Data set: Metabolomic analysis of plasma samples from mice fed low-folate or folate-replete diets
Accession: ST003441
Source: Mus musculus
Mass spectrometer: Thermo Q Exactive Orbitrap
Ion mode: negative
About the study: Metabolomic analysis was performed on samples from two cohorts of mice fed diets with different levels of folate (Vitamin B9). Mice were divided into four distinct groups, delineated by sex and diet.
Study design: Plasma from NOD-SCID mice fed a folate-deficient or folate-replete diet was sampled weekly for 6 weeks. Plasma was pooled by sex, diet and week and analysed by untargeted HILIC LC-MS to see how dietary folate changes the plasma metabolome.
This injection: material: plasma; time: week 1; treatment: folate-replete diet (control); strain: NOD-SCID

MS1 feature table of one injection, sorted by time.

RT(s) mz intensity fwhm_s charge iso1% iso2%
387 98.510 4.9e4 10 - - -
387 241.109 4.8e4 27 - - -
387 130.067 4.8e4 18 - - -
387 742.543 4.7e4 70 - - -
387 127.998 4.5e4 7 - - -
387 121.041 4.5e4 14 - - -
387 408.975 4.3e4 18 - - -
387 881.525 4.3e4 28 - - -
387 96.009 4.3e4 93 - - -
387 750.551 4.0e4 10 - - -
388 414.171 5.0e5 19 - - -
388 430.159 1.5e5 15 - - -
388 205.091 1.3e5 11 - - -
388 833.524 1.0e5 29 1 46 -
388 819.261 7.0e4 13 - - -
388 203.159 6.6e4 16 - - -
388 194.119 5.3e4 82 - - -
388 251.177 4.8e4 15 - - -
388 385.035 4.1e4 10 - - -
388 746.516 3.9e4 29 - - -
390 330.997 1.6e5 22 - - -
390 194.906 1.6e5 37 - - -
390 316.111 8.5e4 15 - - -
390 186.057 5.4e4 17 - - -
390 338.053 4.9e4 14 - - -
390 332.184 4.5e4 17 - - -
390 307.085 4.2e4 18 - - -
390 138.860 4.0e4 89 - - -
391 883.541 2.2e5 30 1 50 -
391 253.050 1.3e5 15 - - -
391 352.108 1.2e5 30 - - -
391 265.057 1.1e5 23 - - -
391 410.087 9.6e4 15 - - -
391 860.544 8.3e4 34 - - -
391 451.137 6.8e4 15 - - -
391 265.095 5.6e4 16 - - -
391 137.025 5.5e4 75 - - -
391 170.083 5.0e4 116 - - -
391 984.651 4.9e4 17 - - -
391 832.577 4.3e4 8 - - -
391 893.580 4.2e4 20 - - -
391 149.010 4.2e4 13 - - -
391 98.510 4.1e4 43 - - -
391 155.083 3.9e4 150 - - -
392 465.305 2.2e5 99 - - -
392 337.143 1.1e5 23 - - -
392 392.127 7.1e4 32 - - -
392 136.992 5.5e4 60 - - -
392 190.055 4.7e4 14 - - -
392 281.151 4.4e4 118 - - -
392 280.087 4.3e4 21 - - -
393 310.097 2.5e5 16 1 12 -
393 173.540 6.3e4 26 - - -
393 276.932 5.7e4 33 - - -
393 170.119 5.4e4 142 - - -
393 185.119 5.2e4 49 - - -
393 411.091 4.7e4 32 - - -
393 335.903 3.8e4 12 - - -
394 322.010 1.5e5 29 - - -
394 232.925 1.5e5 25 - - -
394 443.153 9.9e4 12 - - -
394 182.013 9.1e4 14 - - -
394 328.024 5.9e4 22 - - -
394 402.135 4.4e4 27 - - -
394 240.125 4.3e4 19 - - -
394 226.109 4.0e4 108 - - -
396 76.970 4.8e5 62 - - -
396 349.092 5.8e4 22 - - -
396 257.925 4.6e4 48 - - -
397 349.126 5.2e4 13 - - -
397 121.051 5.0e4 15 - - -
398 221.155 7.4e4 141 - - -
398 159.030 6.0e4 39 - - -
398 361.039 4.1e4 9 - - -
398 296.764 4.0e4 41 - - -
399 348.088 4.2e5 22 - - -
399 496.123 1.1e5 21 - - -
399 90.954 6.5e4 35 - - -
400 229.156 8.7e4 21 - - -
400 142.051 6.8e4 21 - - -
400 145.062 6.3e4 13 - - -
400 169.062 5.4e4 14 - - -
400 125.072 4.3e4 12 - - -
401 144.031 3.2e5 15 - - -
401 126.020 2.0e5 13 - - -
401 201.114 1.7e5 23 - - -
401 249.008 9.2e4 16 - - -
401 301.141 8.5e4 16 - - -
401 194.058 5.8e4 13 - - -
401 185.057 5.7e4 23 - - -
401 192.034 5.4e4 14 - - -
401 256.060 4.4e4 18 - - -
401 298.914 3.8e4 13 - - -
403 340.105 1.5e5 15 1 20 -
403 103.999 6.4e4 164 - - -
403 141.067 4.9e4 36 - - -
403 82.030 4.5e4 20 - - -
403 264.061 3.9e4 11 - - -
404 116.929 7.8e4 70 - - -
404 127.052 7.6e4 16 - - -
405 105.936 2.5e5 231 - - -
405 163.054 1.8e5 6 - - -
405 265.148 9.1e4 67 - - -
405 236.106 8.8e4 143 - - -
405 312.113 7.7e4 11 - - -
405 367.152 7.1e4 13 - - -
405 277.145 5.8e4 97 - - -
405 569.167 5.5e4 92 - - -
405 94.068 4.7e4 7 - - -
405 159.078 4.2e4 15 - - -
405 377.143 4.0e4 54 - - -
406 196.867 2.4e5 152 - - -
406 300.987 1.7e5 16 - - -
406 124.987 1.7e5 5 - - -
406 294.102 1.3e5 19 - - -
406 298.957 8.1e4 16 - - -
406 187.025 7.9e4 30 - - -
406 180.053 7.3e4 13 - - -
406 277.074 5.9e4 11 - - -
406 376.935 5.9e4 19 - - -
406 346.083 5.6e4 13 - - -
406 127.040 4.8e4 66 - - -
406 224.093 4.5e4 74 - - -
406 224.028 4.2e4 13 - - -
406 429.120 4.2e4 5 - - -
407 303.120 4.7e5 19 1 14 -
407 308.078 1.9e5 14 1 17 -
407 318.997 1.2e5 15 - - -
407 116.035 8.8e4 18 - - -
407 125.025 7.8e4 19 - - -
407 125.028 7.8e4 6 - - -
407 217.053 7.3e4 12 - - -
407 186.018 5.9e4 21 - - -
407 124.985 4.3e4 14 - - -
407 556.328 4.0e4 25 - - -
408 185.043 3.9e5 15 1 9 -
408 335.116 3.6e5 11 - - -
408 345.013 2.6e5 16 - - -
408 387.078 2.1e5 12 - - -
408 267.035 1.6e5 16 - - -
408 143.035 1.2e5 19 - - -
408 222.013 1.1e5 14 - - -
408 71.014 9.8e4 15 - - -
408 202.969 9.4e4 13 - - -
408 344.017 7.7e4 16 - - -
408 301.006 7.5e4 19 - - -
408 163.006 6.3e4 13 - - -
408 74.025 5.6e4 13 - - -
408 229.034 5.4e4 15 - - -
408 261.079 4.9e4 11 - - -
408 386.082 4.6e4 11 - - -
408 239.093 4.5e4 61 - - -
408 106.981 4.4e4 11 - - -
408 134.028 4.2e4 9 - - -
408 269.213 4.1e4 97 - - -
408 92.022 3.8e4 127 - - -
410 101.025 5.1e5 15 - - -
410 367.038 4.0e5 13 1 12 10
410 113.025 3.7e5 16 - - -
410 247.064 3.2e5 11 - - -
410 131.035 2.0e5 16 - - -
410 79.957 1.8e5 14 - - -
410 297.047 1.2e5 16 - - -
410 374.150 8.3e4 13 - - -
410 201.035 8.2e4 13 - - -
410 311.043 5.2e4 7 - - -
410 920.629 4.9e4 7 - - -
410 128.997 4.9e4 155 - - -
410 203.054 4.8e4 11 - - -
411 223.009 3.7e5 16 - - -
411 290.094 1.8e5 11 - - -
411 145.051 1.4e5 18 - - -
411 225.796 1.4e5 65 - - -
411 246.067 8.2e4 9 - - -
411 499.185 8.2e4 9 - - -
411 431.105 6.3e4 12 - - -
411 289.018 5.7e4 16 - - -
411 294.766 5.5e4 45 - - -
411 325.185 5.5e4 50 - - -
411 353.127 5.4e4 12 - - -
411 94.069 4.9e4 27 - - -
411 336.080 4.6e4 11 - - -
411 189.058 4.0e4 8 - - -
411 311.170 4.0e4 29 - - -
411 236.932 4.0e4 14 - - -
412 173.057 4.0e5 15 - - -
412 125.991 2.3e5 13 - - -
412 124.987 2.0e5 14 - - -
412 122.976 1.5e5 86 - - -
412 334.120 8.5e4 11 - - -
412 83.014 6.8e4 18 - - -
412 336.120 6.7e4 9 - - -
412 174.017 6.5e4 12 - - -
412 207.069 4.9e4 16 - - -
412 160.992 4.8e4 13 - - -
412 241.010 3.9e4 15 - - -
412 225.969 3.9e4 12 - - -
413 93.046 3.5e5 15 - - -
413 130.051 1.2e5 16 - - -
413 203.068 8.3e4 15 - - -
